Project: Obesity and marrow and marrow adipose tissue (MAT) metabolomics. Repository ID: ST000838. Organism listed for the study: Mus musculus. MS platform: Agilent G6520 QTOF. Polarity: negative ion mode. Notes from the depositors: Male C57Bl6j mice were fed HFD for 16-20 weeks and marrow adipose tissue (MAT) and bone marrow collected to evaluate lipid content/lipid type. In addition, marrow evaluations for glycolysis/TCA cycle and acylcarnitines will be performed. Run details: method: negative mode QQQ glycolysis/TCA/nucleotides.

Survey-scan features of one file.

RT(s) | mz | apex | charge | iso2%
632 | 263.062 | 1.1e3 | - | -
633 | 232.996 | 2.1e3 | - | -
633 | 297.030 | 9.7e2 | - | -
633 | 255.825 | 8.3e2 | - | -
634 | 177.040 | 1.1e3 | - | -
634 | 488.272 | 9.0e2 | - | -
634 | 311.911 | 8.9e2 | - | -
634 | 275.060 | 8.9e2 | - | -
635 | 527.274 | 8.1e2 | - | -
636 | 503.273 | 1.1e3 | - | -
636 | 290.073 | 1.0e3 | - | -
637 | 403.001 | 1.3e3 | - | -
637 | 223.047 | 1.2e3 | - | -
637 | 390.128 | 1.0e3 | - | -
637 | 291.100 | 8.6e2 | - | -
638 | 193.055 | 1.2e3 | - | -
638 | 275.107 | 9.3e2 | - | -
638 | 330.085 | 9.2e2 | - | -
638 | 270.799 | 9.1e2 | - | -
639 | 346.096 | 9.7e2 | - | -
640 | 119.019 | 1.3e3 | - | -
641 | 168.991 | 1.8e3 | - | -
642 | 263.058 | 1.3e3 | - | -
642 | 290.070 | 9.1e2 | - | -
643 | 341.035 | 1.9e3 | - | -
643 | 176.985 | 9.8e2 | - | -
643 | 297.034 | 8.7e2 | - | -
644 | 340.041 | 8.7e2 | - | -
644 | 343.108 | 8.4e2 | - | -
646 | 502.259 | 9.4e2 | - | -
646 | 332.920 | 8.9e2 | - | -
647 | 180.992 | 1.0e3 | - | -
647 | 119.024 | 8.3e2 | - | -
647 | 306.063 | 8.2e2 | - | -
648 | 253.015 | 1.3e3 | - | -
648 | 290.074 | 1.1e3 | - | -
648 | 212.931 | 9.7e2 | - | -
648 | 367.067 | 9.4e2 | - | -
649 | 517.276 | 8.2e2 | - | -
651 | 194.908 | 1.4e3 | - | -
651 | 431.181 | 9.1e2 | - | -
651 | 157.124 | 8.1e2 | - | -
652 | 329.096 | 2.0e3 | - | -
652 | 529.293 | 1.5e3 | - | -
652 | 253.009 | 1.1e3 | - | -
652 | 463.271 | 9.5e2 | - | -
652 | 431.185 | 8.7e2 | - | -
652 | 209.064 | 8.7e2 | - | -
653 | 232.997 | 2.1e3 | - | -
653 | 501.265 | 1.1e3 | - | -
654 | 164.838 | 1.4e3 | - | -
654 | 318.070 | 1.1e3 | - | -
654 | 285.097 | 1.1e3 | - | -
656 | 389.126 | 1.8e3 | - | -
656 | 194.909 | 1.7e3 | - | -
656 | 280.073 | 1.2e3 | - | -
656 | 290.911 | 1.1e3 | - | -
656 | 270.904 | 8.0e2 | - | -
657 | 119.020 | 9.6e2 | - | -
659 | 253.021 | 1.3e3 | - | -
660 | 289.089 | 8.2e2 | - | -
661 | 502.260 | 1.0e3 | - | -
661 | 343.110 | 8.8e2 | - | -
661 | 365.032 | 8.6e2 | - | -
661 | 360.146 | 8.5e2 | - | -
662 | 230.988 | 8.2e2 | - | -
663 | 390.129 | 1.0e3 | - | -
663 | 330.091 | 9.4e2 | - | -
664 | 250.043 | 1.6e3 | - | -
664 | 257.930 | 1.3e3 | - | -
664 | 332.918 | 8.9e2 | - | -
664 | 473.258 | 8.0e2 | - | -
665 | 281.251 | 1.1e3 | - | -
667 | 360.143 | 1.0e3 | - | -
668 | 128.034 | 1.0e3 | - | -
668 | 241.218 | 8.7e2 | - | -
669 | 290.070 | 1.1e3 | - | -
669 | 727.362 | 9.0e2 | - | -
669 | 262.066 | 8.0e2 | - | -
670 | 311.909 | 9.9e2 | - | -
670 | 289.090 | 9.0e2 | - | -
671 | 463.270 | 8.4e2 | - | -
672 | 304.065 | 1.9e3 | - | -
672 | 501.267 | 1.2e3 | - | -
672 | 372.138 | 1.1e3 | - | -
672 | 755.372 | 8.0e2 | - | -
673 | 389.124 | 1.8e3 | - | -
673 | 275.056 | 1.1e3 | - | -
673 | 290.074 | 9.4e2 | - | -
674 | 211.934 | 1.4e3 | - | -
674 | 195.037 | 1.0e3 | - | -
675 | 136.892 | 1.5e3 | - | -
675 | 488.271 | 1.2e3 | - | -
675 | 502.254 | 1.2e3 | - | -
675 | 270.901 | 8.4e2 | - | -
676 | 317.095 | 1.6e3 | - | -
676 | 297.030 | 1.3e3 | - | -
676 | 431.180 | 8.3e2 | - | -
677 | 330.978 | 1.2e3 | - | -
677 | 208.073 | 1.1e3 | - | -
677 | 171.141 | 9.7e2 | - | -
678 | 285.102 | 1.2e3 | - | -
678 | 241.221 | 8.1e2 | - | -
680 | 488.276 | 1.5e3 | - | -
680 | 318.070 | 1.2e3 | - | -
680 | 255.825 | 8.2e2 | - | -
680 | 624.325 | 8.1e2 | - | -
681 | 527.279 | 1.1e3 | - | -
681 | 517.279 | 1.1e3 | - | -
681 | 227.202 | 9.3e2 | - | -
681 | 263.062 | 8.2e2 | - | -
681 | 297.034 | 7.9e2 | - | -
682 | 471.257 | 1.1e3 | - | -
682 | 531.290 | 1.0e3 | - | -
682 | 463.266 | 9.1e2 | - | -
682 | 277.054 | 8.0e2 | - | -
683 | 311.914 | 1.3e3 | - | -
684 | 288.070 | 2.2e3 | - | -
684 | 290.070 | 9.7e2 | - | -
685 | 326.025 | 1.9e3 | - | -
685 | 446.238 | 1.2e3 | - | -
686 | 195.036 | 1.2e3 | - | -
686 | 330.087 | 1.1e3 | - | -
686 | 697.353 | 8.8e2 | - | -
686 | 136.935 | 8.3e2 | - | -
687 | 390.132 | 1.2e3 | - | -
687 | 263.059 | 1.2e3 | - | -
687 | 257.927 | 1.1e3 | - | -
689 | 444.241 | 1.2e3 | - | -
689 | 516.279 | 8.8e2 | - | -
690 | 433.296 | 9.6e2 | - | -
690 | 358.159 | 9.5e2 | - | -
690 | 193.057 | 8.9e2 | - | -
690 | 275.108 | 8.4e2 | - | -
691 | 501.266 | 1.5e3 | - | -
691 | 356.998 | 1.3e3 | - | -
691 | 543.289 | 1.1e3 | - | -
691 | 396.869 | 8.4e2 | - | -
691 | 545.288 | 8.4e2 | - | -
691 | 462.269 | 8.3e2 | - | -
691 | 291.098 | 8.2e2 | - | -
692 | 445.228 | 9.8e2 | - | -
693 | 250.046 | 1.3e3 | - | -
693 | 297.031 | 1.1e3 | - | -
693 | 289.097 | 1.0e3 | - | -
693 | 500.256 | 9.6e2 | - | -
693 | 699.355 | 8.3e2 | - | -
694 | 177.038 | 9.0e2 | - | -
694 | 255.823 | 8.7e2 | - | -
695 | 309.102 | 8.5e2 | - | -
695 | 505.279 | 8.0e2 | - | -
697 | 330.975 | 1.1e3 | - | -
697 | 391.121 | 9.2e2 | - | -
697 | 330.087 | 9.1e2 | - | -
697 | 212.929 | 8.8e2 | - | -
698 | 328.019 | 8.3e2 | - | -
699 | 472.251 | 1.7e3 | - | -
699 | 180.993 | 9.8e2 | - | -
700 | 290.913 | 1.1e3 | - | -
701 | 332.921 | 9.8e2 | - | -
702 | 484.238 | 8.9e2 | - | -
703 | 474.244 | 8.4e2 | - | -
704 | 488.273 | 1.4e3 | - | -
704 | 289.912 | 1.2e3 | - | -
705 | 504.276 | 9.4e2 | - | -
706 | 463.273 | 1.2e3 | - | -
706 | 390.131 | 1.2e3 | - | -
707 | 290.910 | 1.4e3 | - | -
707 | 543.288 | 1.1e3 | - | -
707 | 136.937 | 8.4e2 | - | -
708 | 358.160 | 9.5e2 | - | -
710 | 415.181 | 9.6e2 | - | -
710 | 516.283 | 8.0e2 | - | -
711 | 501.268 | 1.6e3 | - | -
712 | 290.907 | 1.3e3 | - | -
712 | 333.108 | 8.8e2 | - | -
713 | 502.260 | 1.3e3 | - | -
713 | 514.284 | 7.9e2 | - | -
714 | 472.251 | 1.5e3 | - | -
714 | 319.092 | 9.4e2 | - | -
715 | 177.039 | 1.2e3 | - | -
716 | 198.957 | 1.3e3 | - | -
717 | 473.258 | 9.2e2 | - | -
718 | 330.975 | 1.1e3 | - | -
718 | 297.031 | 1.1e3 | - | -
719 | 275.055 | 9.2e2 | - | -
720 | 270.905 | 9.3e2 | - | -
720 | 330.090 | 9.3e2 | - | -
720 | 661.375 | 8.1e2 | - | -
721 | 136.890 | 1.3e3 | - | -
721 | 500.262 | 8.2e2 | - | -
721 | 370.873 | 8.2e2 | - | -
722 | 505.277 | 9.1e2 | - | -
722 | 380.975 | 8.0e2 | - | -
723 | 389.124 | 1.7e3 | - | -
723 | 663.350 | 9.6e2 | - | -
724 | 209.066 | 1.2e3 | - | -
724 | 280.987 | 7.9e2 | - | -
725 | 227.203 | 9.5e2 | - | -
725 | 338.900 | 8.4e2 | - | -
